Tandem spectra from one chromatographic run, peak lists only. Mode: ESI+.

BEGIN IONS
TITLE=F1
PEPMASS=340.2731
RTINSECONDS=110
57.058 11
69.074 11
96.082 54
113.114 33
114.095 43
136.081 11
155.126 11
162.039 11
163.092 11
209.169 77
226.195 22
227.186 43
322.257 98
340.270 100
END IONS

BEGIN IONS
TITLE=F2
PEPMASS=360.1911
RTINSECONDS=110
58.066 25
91.054 100
114.092 25
125.092 25
131.075 25
139.056 50
145.088 25
149.102 25
155.079 50
183.078 50
199.112 50
268.314 50
282.156 50
322.262 50
END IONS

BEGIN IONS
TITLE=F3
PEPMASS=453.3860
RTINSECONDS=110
106.945 33
120.082 100
134.958 33
184.072 33
209.195 33
210.185 100
218.133 33
227.215 33
256.266 33
273.889 29
360.802 33
417.377 33
435.359 67
453.385 33
END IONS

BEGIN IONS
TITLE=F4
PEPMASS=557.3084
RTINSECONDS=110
98.984 33
155.020 67
156.959 33
161.104 33
169.100 33
173.030 67
185.136 33
186.091 33
199.154 33
247.072 67
311.242 67
385.296 100
386.295 67
557.306 67
END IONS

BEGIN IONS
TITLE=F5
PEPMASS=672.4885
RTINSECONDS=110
68.056 14
154.189 14
171.118 14
179.960 14
184.084 100
245.063 14
311.262 14
330.122 14
357.210 14
385.307 14
440.806 14
459.296 14
531.453 14
672.496 54
END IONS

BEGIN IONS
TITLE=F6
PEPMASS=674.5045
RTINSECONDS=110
184.080 100
186.085 4
533.474 8
541.705 4
672.488 4
END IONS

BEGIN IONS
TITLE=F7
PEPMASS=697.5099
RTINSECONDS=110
184.080 50
186.080 25
369.135 25
372.090 25
406.793 21
410.728 21
411.922 21
412.119 21
420.241 21
423.755 21
426.165 21
426.900 21
533.500 25
674.502 100
END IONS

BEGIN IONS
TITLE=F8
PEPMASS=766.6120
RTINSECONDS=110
58.052 2
92.123 2
184.076 12
185.078 2
200.190 2
330.288 7
339.314 5
341.315 5
450.317 10
539.274 5
547.480 5
624.525 5
625.548 100
707.504 7
END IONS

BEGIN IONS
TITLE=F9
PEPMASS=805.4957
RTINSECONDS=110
123.988 6
184.080 100
185.092 12
255.924 6
269.229 12
339.304 6
450.320 12
471.185 12
480.326 6
575.518 6
577.286 12
625.534 48
650.566 6
766.600 25
END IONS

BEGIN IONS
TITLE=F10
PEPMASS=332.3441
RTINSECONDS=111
53.930 5
58.068 16
85.101 5
86.092 5
91.058 100
97.946 5
105.059 5
119.084 5
122.081 5
132.058 5
147.186 5
202.134 5
240.280 30
332.340 53
END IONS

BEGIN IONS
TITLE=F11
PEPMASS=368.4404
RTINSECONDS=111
57.071 5
60.078 5
91.056 5
101.061 5
109.104 5
124.894 5
127.102 5
161.104 5
176.147 5
231.955 5
240.284 5
250.975 5
332.340 14
368.439 100
END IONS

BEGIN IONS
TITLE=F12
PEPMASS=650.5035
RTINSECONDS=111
184.078 100
368.444 4
650.505 31
END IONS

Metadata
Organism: Homo sapiens
Acquired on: ABI Sciex 6600 TripleTOF
Material: breast cancer cells
Genotype: YEATS8 knockdown
Strain: MCF-7
Sample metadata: chromatography: Reversed phase; ACQUITY UPLC BEH Amide (100 x 2.1mm,1.7um); sample source: MCF-7 cell
Study: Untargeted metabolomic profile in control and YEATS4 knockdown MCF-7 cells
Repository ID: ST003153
